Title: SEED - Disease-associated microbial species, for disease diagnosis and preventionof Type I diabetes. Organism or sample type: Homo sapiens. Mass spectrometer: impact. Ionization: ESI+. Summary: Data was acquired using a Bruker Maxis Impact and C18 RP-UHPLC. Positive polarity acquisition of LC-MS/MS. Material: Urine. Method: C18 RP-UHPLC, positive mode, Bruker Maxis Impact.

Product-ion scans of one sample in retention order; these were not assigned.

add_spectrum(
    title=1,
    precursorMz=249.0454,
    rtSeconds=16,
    mz=np.array([147.0130, 173.0294, 119.0181, 129.0029, 131.0186, 155.0182, 161.0283, 143.0183, 101.0083, 171.0139, 149.0278, 137.0285, 113.0077, 185.0287, 159.0136, 189.0221, 177.0250, 167.0189, 174.0295, 148.0147, 132.0197, 156.0217, 141.0036, 153.0033, 203.0404, 175.0254, 133.0181, 123.0044, 145.0327, 221.0507, 201.0245, 186.1114, 120.0189, 133.0323, 144.0206, 121.0162]),
    y=np.array([100, 86, 75, 74, 66, 57, 50, 46, 46, 35, 34, 26, 24, 20, 19, 14, 13, 12, 12, 11, 11, 10, 10, 9, 9, 8, 8, 8, 8, 8, 8, 8, 8, 8, 8, 8])
)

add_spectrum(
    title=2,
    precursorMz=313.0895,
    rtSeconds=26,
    mz=np.array([313.0895, 149.0592, 191.0233, 173.0120, 105.0337, 155.0007, 217.0399, 129.0221, 147.0331, 209.0331, 165.0434, 140.0707, 193.0042, 199.0283, 173.0480, 197.0780, 183.0579, 235.0504, 311.1618, 150.0594, 293.1115, 174.9910, 173.0786, 205.0412, 297.1444, 182.0799, 174.0349, 183.1100, 148.0764, 255.1304, 189.0089, 136.0794, 233.1289, 145.0168, 216.0596, 271.0492]),
    y=np.array([100, 41, 22, 20, 15, 9, 5, 5, 5, 4, 4, 3, 3, 3, 2, 2, 2, 2, 2, 2, 2, 2, 2, 2, 2, 2, 2, 2, 2, 2, 2, 2, 2, 2, 2, 2])
)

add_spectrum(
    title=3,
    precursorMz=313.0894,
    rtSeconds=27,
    mz=np.array([313.0893, 149.0592, 191.0223, 105.0329, 173.0123, 155.0014, 147.0316, 129.0228, 209.0335, 217.0380, 165.0426, 150.0603, 277.1527, 197.0779, 199.0916, 111.0132, 235.0470, 192.0274, 199.0278, 98.9744, 311.1615, 203.0786, 311.1227, 139.0368, 205.0379, 279.1688, 173.0748, 251.1408, 140.0681, 295.1679, 193.0407, 173.0478, 174.0214, 97.0646, 175.0264, 179.1171]),
    y=np.array([100, 62, 36, 26, 25, 12, 8, 7, 6, 5, 5, 5, 5, 4, 4, 4, 4, 4, 3, 3, 3, 3, 3, 2, 2, 2, 2, 2, 2, 2, 2, 2, 2, 2, 2, 2])
)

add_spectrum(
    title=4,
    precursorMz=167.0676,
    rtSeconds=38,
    mz=np.array([84.9597, 103.0541, 95.0480, 124.0755, 102.9672, 120.0775, 133.0190, 121.0303, 106.0667, 151.1237, 79.0532, 105.0368, 115.0060, 122.0329, 122.0601, 161.0482, 123.0932, 137.1078, 156.9762, 119.0004, 150.0877]),
    y=np.array([100, 17, 15, 14, 13, 13, 9, 8, 8, 7, 6, 6, 6, 6, 5, 5, 4, 4, 4, 4, 4])
)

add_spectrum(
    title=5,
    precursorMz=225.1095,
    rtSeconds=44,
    mz=np.array([121.0282, 165.0545, 174.9830, 163.1229, 184.9688, 105.0353, 205.0369, 166.0566, 122.0311, 225.1114, 133.0185, 159.0340, 187.0274, 223.1443, 209.1295, 165.1025, 133.0805, 163.0956, 149.0592, 157.0167, 147.0340, 85.0676, 109.0758, 134.0594, 156.9738, 108.0679, 131.0727, 138.9642, 149.1083, 219.0598, 123.0460, 136.0739, 115.0052, 141.0679, 146.0945, 175.0378]),
    y=np.array([100, 81, 21, 20, 14, 11, 9, 8, 8, 8, 7, 7, 7, 6, 6, 5, 5, 5, 5, 5, 5, 4, 4, 4, 4, 4, 4, 4, 4, 3, 3, 3, 3, 3, 3, 3])
)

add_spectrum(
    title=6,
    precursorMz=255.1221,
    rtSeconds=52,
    mz=np.array([234.9503, 252.9614, 105.0346, 215.0235, 205.0389, 216.9441, 174.9850, 189.0445, 161.0482, 187.0265, 198.9316, 235.9500, 217.0771, 195.1136, 171.0313, 151.0368, 179.0594, 163.0803, 207.0534, 149.0709, 209.0056, 127.0500, 84.9590, 105.0695, 253.1523, 149.1062, 199.0263, 190.9926, 169.0179, 197.0073, 201.0416, 95.0608, 159.0328, 84.0825, 215.0600, 179.0037]),
    y=np.array([100, 31, 24, 18, 15, 15, 14, 12, 12, 12, 12, 11, 11, 10, 10, 10, 9, 9, 8, 8, 8, 7, 7, 7, 7, 7, 7, 7, 7, 7, 6, 6, 6, 6, 6, 6])
)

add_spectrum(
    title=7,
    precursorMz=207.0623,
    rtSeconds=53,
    mz=np.array([118.0642, 146.0599, 143.0716, 174.9841, 132.0802, 144.0806, 142.0642, 115.0547, 117.0593, 91.0529, 156.9751, 130.0650, 188.0690, 170.0600, 147.0626, 159.0910, 145.0835, 119.0668, 120.0817, 105.0361, 95.0483, 151.0381, 131.0723, 159.0338, 165.0395, 155.0401, 133.0845, 160.0780, 184.9700, 197.0123, 127.0508, 138.9625, 141.0208, 127.0052, 199.0655, 122.0924]),
    y=np.array([100, 88, 71, 60, 50, 50, 33, 29, 28, 20, 20, 20, 19, 17, 15, 15, 13, 13, 11, 11, 11, 10, 10, 10, 9, 9, 9, 9, 9, 9, 9, 8, 8, 8, 8, 7])
)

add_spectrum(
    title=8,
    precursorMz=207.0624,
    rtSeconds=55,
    mz=np.array([146.0599, 118.0646, 144.0800, 143.0726, 115.0538, 132.0789, 174.9828, 117.0570, 142.0649, 170.0607, 130.0646, 105.0346, 91.0527, 184.9685, 119.0671, 188.0704, 197.0119, 147.0628, 156.9728, 159.0904, 141.0218, 191.0605, 160.0770, 133.0825, 143.0375, 148.0748, 165.0513, 147.0339, 137.0611, 127.0526, 161.0510, 138.9644, 177.0434, 116.0593, 175.9853, 137.0143]),
    y=np.array([100, 91, 45, 40, 33, 26, 25, 23, 22, 22, 22, 17, 17, 15, 13, 12, 12, 10, 10, 9, 8, 8, 7, 7, 7, 6, 6, 5, 5, 5, 5, 5, 5, 5, 5, 5])
)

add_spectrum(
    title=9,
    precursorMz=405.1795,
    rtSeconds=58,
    mz=np.array([217.0744, 245.0694, 199.0639, 263.0803, 235.0854, 227.0588, 218.0785, 181.0532, 246.0733, 341.1632, 200.0661, 236.0895, 264.0830, 359.1710, 143.1055, 159.0309, 219.0728, 247.0743, 323.1530, 228.0631, 177.0444]),
    y=np.array([100, 76, 44, 36, 34, 10, 8, 8, 7, 5, 4, 3, 3, 2, 2, 2, 2, 1, 1, 1, 1])
)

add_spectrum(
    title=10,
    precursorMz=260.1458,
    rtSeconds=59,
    mz=np.array([171.0855, 180.0906, 217.0741, 199.0637, 118.0461, 144.0623, 127.0512, 162.0805, 235.0855, 125.0956, 143.1066, 151.0700, 181.0535, 173.0483, 159.0323, 107.0853, 155.0374, 145.0169, 191.0572, 109.0411, 141.0216, 218.0779, 172.0871, 135.0558, 127.0060, 153.0697, 177.0437, 147.0332, 234.9500, 163.0273, 129.0226, 165.0408, 173.0820, 115.0065, 215.0581, 221.0677]),
    y=np.array([100, 55, 50, 24, 23, 15, 13, 13, 9, 9, 7, 6, 6, 5, 5, 5, 5, 4, 4, 3, 3, 3, 3, 3, 3, 3, 3, 3, 3, 2, 2, 2, 2, 1, 1, 1])
)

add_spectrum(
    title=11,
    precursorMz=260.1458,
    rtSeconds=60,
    mz=np.array([171.0852, 217.0742, 180.0906, 199.0639, 118.0461, 144.0617, 127.0514, 162.0809, 235.0845, 125.0956, 151.0696, 173.0477, 143.1063, 181.0520, 159.0321, 191.0578, 218.0771, 107.0850, 127.0067, 145.0177, 155.0374, 109.0403, 141.0213, 153.0694, 177.0413, 147.0327, 234.9517, 173.0814, 129.0212, 135.0570, 165.0429, 200.0678, 133.0158, 172.0883, 100.0338, 83.0493]),
    y=np.array([100, 52, 52, 26, 20, 19, 14, 11, 10, 10, 7, 6, 6, 6, 5, 5, 5, 4, 4, 4, 3, 3, 3, 3, 3, 3, 3, 2, 2, 2, 2, 2, 2, 2, 2, 1])
)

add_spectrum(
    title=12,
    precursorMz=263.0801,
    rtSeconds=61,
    mz=np.array([261.1305, 217.0742, 171.0852, 199.0641, 180.0905, 118.0462, 218.0780, 127.0511, 125.0965, 172.0869, 235.0863, 181.0506, 191.0611, 145.0176, 144.0642, 173.0469, 173.0802, 163.0276, 162.0804, 143.1057, 109.0413, 159.0332, 155.0373, 177.0437, 200.0685, 151.0706, 236.0884, 127.0061]),
    y=np.array([100, 13, 9, 5, 5, 4, 4, 3, 3, 2, 2, 2, 2, 2, 2, 2, 2, 1, 1, 1, 1, 1, 1, 1, 1, 1, 1, 1])
)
